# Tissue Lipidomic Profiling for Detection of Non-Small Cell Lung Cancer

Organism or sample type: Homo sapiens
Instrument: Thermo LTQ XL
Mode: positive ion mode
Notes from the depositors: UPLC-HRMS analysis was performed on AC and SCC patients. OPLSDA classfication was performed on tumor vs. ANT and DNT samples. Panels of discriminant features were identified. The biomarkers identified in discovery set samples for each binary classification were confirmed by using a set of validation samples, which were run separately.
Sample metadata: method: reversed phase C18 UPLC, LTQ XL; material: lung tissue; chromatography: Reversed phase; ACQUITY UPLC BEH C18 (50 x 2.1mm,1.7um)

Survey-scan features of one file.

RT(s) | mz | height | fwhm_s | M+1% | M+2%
846 | 780.595 | 5.7e5 | 13 | 50 | 8
846 | 800.676 | 2.5e5 | 27 | 16 | -
846 | 761.657 | 2.1e5 | 15 | 37 | 8
846 | 746.608 | 1.0e5 | 13 | 35 | 6
848 | 813.689 | 9.8e5 | 15 | 53 | 12
848 | 831.699 | 3.1e5 | 12 | 45 | 8
853 | 773.657 | 4.2e5 | 12 | 45 | 6
853 | 844.610 | 1.5e5 | 24 | 44 | 10
853 | 866.666 | 7.5e4 | 23 | 49 | 13
853 | 802.634 | 5.7e4 | 14 | 40 | 10
855 | 662.575 | 3.8e6 | 12 | 46 | 11
855 | 667.529 | 3.4e5 | 14 | 37 | 6
855 | 825.687 | 1.9e5 | 12 | 40 | 7
855 | 818.594 | 1.7e5 | 19 | 37 | 7
855 | 850.671 | 9.2e4 | 12 | 42 | 11
855 | 688.589 | 6.6e4 | 12 | 36 | 28
858 | 799.674 | 5.7e5 | 27 | - | -
858 | 586.543 | 1.5e5 | 12 | 24 | 5
860 | 748.626 | 8.9e5 | 12 | 43 | 7
860 | 612.559 | 7.2e5 | 12 | 38 | 5
860 | 774.641 | 1.7e5 | 14 | 34 | 5
860 | 121.122 | 1.4e5 | 36 | - | -
860 | 824.656 | 9.1e4 | 12 | 47 | -
860 | 782.608 | 8.2e4 | 10 | 34 | 8
860 | 829.682 | 7.5e4 | 22 | 38 | -
860 | 617.514 | 7.1e4 | 14 | 26 | 8
862 | 876.689 | 5.1e5 | 15 | 50 | 9
867 | 730.579 | 7.1e5 | 12 | 44 | 7
867 | 102.128 | 1.5e5 | 12 | - | -
867 | 780.594 | 1.5e5 | 12 | 37 | -
867 | 664.589 | 1.2e5 | 7 | 34 | -
867 | 578.589 | 8.1e4 | 10 | 28 | -
867 | 832.624 | 7.4e4 | 10 | 39 | 9
870 | 638.575 | 1.8e6 | 12 | 42 | 9
870 | 643.530 | 2.2e5 | 10 | 35 | 5
872 | 647.462 | 6.2e5 | 12 | 43 | 6
872 | 852.687 | 1.2e5 | 10 | 45 | 8
875 | 835.668 | 1.4e5 | 14 | 40 | 10
877 | 813.690 | 2.0e7 | 12 | 52 | 15
877 | 790.637 | 1.6e5 | 14 | 29 | 7
882 | 646.617 | 5.8e5 | 14 | 40 | 6
884 | 787.675 | 8.0e6 | 12 | 50 | 14
884 | 839.704 | 9.6e5 | 12 | 48 | 9
884 | 664.590 | 1.7e5 | 12 | 34 | 5
884 | 620.600 | 9.0e4 | 12 | 36 | 9
884 | 809.655 | 6.8e4 | 9 | 35 | -
889 | 832.245 | 7.7e5 | 9 | 80 | 71
891 | 810.687 | 3.0e5 | 10 | 48 | 7
891 | 508.546 | 6.2e4 | 12 | 26 | -
893 | 816.707 | 8.8e5 | 10 | 19 | 2
893 | 784.671 | 3.8e5 | 10 | 41 | 8
893 | 690.606 | 2.2e5 | 10 | 39 | 5
893 | 102.128 | 1.9e5 | 12 | - | -
893 | 593.600 | 6.5e4 | 10 | 26 | -
896 | 648.631 | 1.1e5 | 10 | 35 | 7
898 | 827.704 | 5.8e5 | 12 | 49 | 9
898 | 789.689 | 5.2e5 | 10 | 42 | 7
901 | 878.704 | 3.2e5 | 10 | 47 | 7
903 | 801.690 | 3.8e6 | 12 | 52 | 13
903 | 634.616 | 1.3e5 | 14 | 32 | 5
903 | 833.713 | 9.9e4 | 10 | 38 | 8
905 | 640.591 | 3.7e5 | 10 | 37 | 4
905 | 614.575 | 2.8e5 | 12 | 35 | 4
905 | 846.626 | 2.0e5 | 17 | 41 | 8
905 | 846.705 | 9.7e4 | 12 | 40 | 10
905 | 852.687 | 8.4e4 | 12 | 47 | -
905 | 619.529 | 7.9e4 | 12 | 26 | 4
908 | 831.699 | 2.3e5 | 10 | 40 | -
908 | 121.122 | 1.8e5 | 22 | - | -
908 | 632.637 | 1.5e5 | 10 | 35 | -
908 | 666.605 | 8.8e4 | 10 | 29 | -
908 | 854.702 | 6.4e4 | 12 | 44 | 14
910 | 798.686 | 1.9e5 | 10 | 38 | 7
910 | 102.128 | 1.9e5 | 26 | - | -
910 | 606.621 | 1.6e5 | 10 | 33 | 5
910 | 772.277 | 1.1e5 | 12 | 60 | 30
910 | 1136.807 | 9.3e4 | 10 | 58 | 19
910 | 830.711 | 6.6e4 | 10 | - | -
915 | 648.632 | 2.6e6 | 10 | 46 | 10
915 | 841.720 | 6.0e5 | 10 | 46 | 10
915 | 670.613 | 1.4e5 | 10 | 35 | 7
915 | 1296.257 | 1.3e5 | 7 | 91 | 34
915 | 1318.237 | 8.7e4 | 10 | 94 | 41
915 | 630.621 | 7.6e4 | 10 | 35 | -
915 | 674.647 | 6.7e4 | 10 | 34 | -
917 | 906.265 | 4.9e5 | 10 | 89 | 72
917 | 622.616 | 4.7e5 | 12 | 42 | 5
920 | 815.706 | 1.1e7 | 12 | 53 | 15
920 | 828.694 | 2.1e5 | 12 | 41 | -
920 | 837.684 | 1.5e5 | 12 | 43 | 8
925 | 102.128 | 1.7e5 | 10 | - | -
927 | 812.704 | 5.0e5 | 10 | 47 | 7
927 | 121.122 | 2.0e5 | 22 | - | -
929 | 650.647 | 1.8e5 | 10 | 44 | 5
929 | 536.578 | 9.9e4 | 10 | 25 | -
934 | 829.721 | 4.9e5 | 12 | 47 | 7
934 | 636.632 | 4.7e5 | 10 | 41 | 5
934 | 874.657 | 1.3e5 | 15 | 40 | 6
934 | 846.296 | 8.3e4 | 12 | 63 | 41
937 | 642.606 | 1.3e5 | 10 | 32 | 4
939 | 980.285 | 7.9e5 | 10 | 96 | 88
939 | 812.659 | 1.1e5 | 10 | 38 | 6
942 | 634.652 | 1.9e5 | 12 | 36 | 6
949 | 650.648 | 1.6e6 | 10 | 47 | 11
949 | 843.736 | 1.7e5 | 10 | 47 | 8
949 | 672.629 | 1.2e5 | 10 | 29 | 6
949 | 632.636 | 6.9e4 | 10 | 35 | 4
952 | 102.128 | 2.9e5 | 8 | - | -
955 | 920.315 | 6.9e4 | 8 | 70 | 60
958 | 1054.304 | 7.5e5 | 7 | 103 | 101
958 | 102.128 | 2.9e5 | 6 | 6 | -
958 | 121.122 | 2.4e5 | 26 | - | -
961 | 664.663 | 6.6e4 | 7 | 34 | 6
965 | 102.128 | 3.1e5 | 16 | - | -
968 | 121.122 | 1.7e5 | 7 | - | -
970 | 968.776 | 1.2e5 | 6 | 55 | -
973 | 1128.324 | 5.2e5 | 8 | 107 | 108
977 | 880.724 | 1.6e6 | 8 | 67 | 20
977 | 894.759 | 2.8e5 | 11 | 59 | -
977 | 885.677 | 8.4e4 | 8 | 54 | 16
978 | 944.775 | 2.0e5 | 7 | 54 | -
981 | 102.128 | 2.8e5 | 5 | - | -
981 | 970.790 | 6.8e4 | 11 | 54 | -
983 | 102.128 | 2.7e5 | 6 | - | -
985 | 996.806 | 7.4e4 | 8 | 62 | -
987 | 1202.343 | 4.3e5 | 7 | 118 | -
991 | 844.744 | 2.0e5 | 10 | 50 | 11
993 | 896.776 | 1.6e6 | 10 | 63 | 20
993 | 870.760 | 6.3e5 | 13 | 60 | 14
993 | 163.005 | 6.9e4 | 8 | - | -
994 | 972.806 | 1.5e5 | 8 | 57 | -
994 | 163.116 | 6.0e4 | 10 | - | -
994 | 1491.011 | 5.7e4 | 22 | 91 | -
995 | 946.790 | 2.6e5 | 15 | 60 | -
996 | 920.775 | 4.4e5 | 8 | 66 | -
999 | 1467.015 | 1.2e6 | 21 | 90 | -
999 | 948.805 | 3.7e5 | 14 | 60 | -
999 | 121.122 | 2.9e5 | 22 | - | -
999 | 1493.026 | 1.2e5 | 18 | - | -
999 | 163.004 | 7.2e4 | 13 | - | -
999 | 163.116 | 6.4e4 | 9 | - | -
1000 | 1276.360 | 4.2e5 | 6 | 124 | -
1002 | 922.790 | 8.7e5 | 13 | 62 | -
1002 | 714.621 | 1.5e5 | 7 | 45 | 8
1003 | 1469.023 | 6.5e5 | 25 | 48 | -
1003 | 974.820 | 1.4e5 | 9 | 56 | -
1003 | 1494.029 | 9.0e4 | 18 | - | -
1008 | 846.760 | 6.5e5 | 8 | 58 | 9
1008 | 102.128 | 2.8e5 | 22 | - | -
1008 | 820.743 | 2.6e5 | 7 | 42 | 9
1008 | 794.726 | 6.5e4 | 10 | 41 | 10
1009 | 872.776 | 3.3e6 | 7 | 61 | 20
1009 | 898.791 | 2.9e6 | 9 | 63 | 22
1009 | 877.729 | 1.0e5 | 7 | 53 | 12
1009 | 1495.039 | 7.8e4 | 24 | 75 | -
1009 | 903.743 | 6.9e4 | 9 | 56 | 18
1010 | 121.122 | 3.1e5 | 7 | - | -
1013 | 690.622 | 5.4e5 | 7 | 50 | 7
1013 | 1351.380 | 4.3e5 | 7 | 106 | 73
1013 | 121.122 | 4.0e5 | 12 | - | -
1013 | 1350.379 | 2.8e5 | 7 | - | -
1014 | 1363.210 | 2.9e5 | 6 | 105 | 37
1016 | 1471.036 | 1.0e5 | 28 | 53 | -
1018 | 950.821 | 3.1e5 | 10 | 58 | -
1018 | 976.836 | 7.3e4 | 9 | 77 | -
1019 | 924.806 | 6.8e5 | 17 | 62 | -
1020 | 102.128 | 2.5e5 | 4 | - | -
1020 | 716.637 | 5.7e4 | 13 | 49 | 9
1023 | 121.122 | 2.9e5 | 4 | - | -
1024 | 1425.399 | 2.7e5 | 6 | 124 | 87
1024 | 102.128 | 2.5e5 | 15 | - | -
1024 | 1424.397 | 1.7e5 | 6 | - | -
1024 | 1289.192 | 6.2e4 | 7 | 96 | 43
1025 | 121.122 | 3.7e5 | 6 | - | -
1026 | 1315.211 | 1.3e6 | 7 | 99 | 46
1026 | 666.621 | 6.3e5 | 8 | 45 | 8
1026 | 369.353 | 1.5e5 | 9 | 20 | 3
1026 | 146.137 | 7.6e4 | 4 | - | -
1026 | 146.248 | 7.5e4 | 6 | - | -
1026 | 905.758 | 6.4e4 | 9 | 64 | 14
1027 | 874.791 | 2.8e6 | 9 | 61 | 18
1027 | 900.807 | 1.8e6 | 9 | 62 | 20
1027 | 822.758 | 2.2e5 | 9 | 42 | 10
1027 | 100.091 | 1.0e5 | 9 | - | -
1027 | 879.744 | 1.0e5 | 8 | 65 | 13
1027 | 796.742 | 8.7e4 | 9 | 54 | 12
1027 | 100.203 | 6.3e4 | 9 | - | -
1028 | 848.775 | 1.2e6 | 8 | 59 | 13
1028 | 692.637 | 4.4e5 | 7 | 45 | 7
1028 | 1341.225 | 3.7e5 | 6 | 105 | 39
1030 | 121.122 | 3.6e5 | 4 | - | -
1030 | 1367.239 | 9.8e4 | 6 | 101 | 47
1030 | 103.112 | 6.5e4 | 32 | - | -
1031 | 926.822 | 4.0e5 | 15 | 60 | -
1031 | 718.653 | 2.7e5 | 7 | 47 | 6
1032 | 121.122 | 3.4e5 | 5 | - | -
1032 | 102.128 | 2.8e5 | 4 | - | -
1033 | 102.128 | 2.2e5 | 4 | - | -
1034 | 102.128 | 2.7e5 | 3 | - | -
1034 | 1499.417 | 1.8e5 | 6 | - | -
1034 | 952.837 | 1.4e5 | 9 | 65 | 16
1034 | 1498.415 | 1.1e5 | 6 | - | -
1035 | 862.789 | 6.8e4 | 8 | 53 | 9
1036 | 102.128 | 3.0e5 | 6 | - | -
1036 | 836.774 | 6.9e4 | 9 | 49 | 11
1040 | 102.128 | 2.9e5 | 15 | - | -
1041 | 121.122 | 3.2e5 | 6 | - | -
1042 | 902.822 | 8.7e5 | 10 | 67 | 18
1042 | 881.760 | 5.7e4 | 8 | 51 | 14
1043 | 876.807 | 1.3e6 | 10 | 60 | 19
1044 | 850.791 | 7.1e5 | 9 | 59 | 13
1044 | 824.775 | 3.3e5 | 9 | 53 | 11
1045 | 928.836 | 1.2e5 | 12 | 55 | 12
1046 | 1319.242 | 5.3e5 | 8 | 98 | 46
1047 | 369.353 | 1.0e5 | 8 | 26 | 2
1047 | 1293.225 | 8.0e4 | 6 | 101 | 36
1048 | 121.122 | 3.5e5 | 10 | - | -
1050 | 746.684 | 9.5e4 | 7 | 46 | 11
1051 | 102.128 | 2.9e5 | 6 | - | -
1055 | 121.122 | 2.1e5 | 5 | - | -
1059 | 102.128 | 3.0e5 | 5 | - | -
1059 | 904.838 | 2.2e5 | 8 | 56 | 13
1060 | 878.822 | 2.5e5 | 7 | 56 | 9
1060 | 103.112 | 5.9e4 | 18 | - | -
1061 | 121.122 | 3.7e5 | 18 | - | -
1061 | 102.128 | 3.5e5 | 6 | - | -
1061 | 852.806 | 1.5e5 | 7 | 47 | 9
1066 | 102.128 | 3.3e5 | 6 | - | -
1070 | 102.128 | 3.2e5 | 4 | - | -
1072 | 102.128 | 3.6e5 | 4 | - | -
1074 | 121.122 | 2.7e5 | 6 | - | -
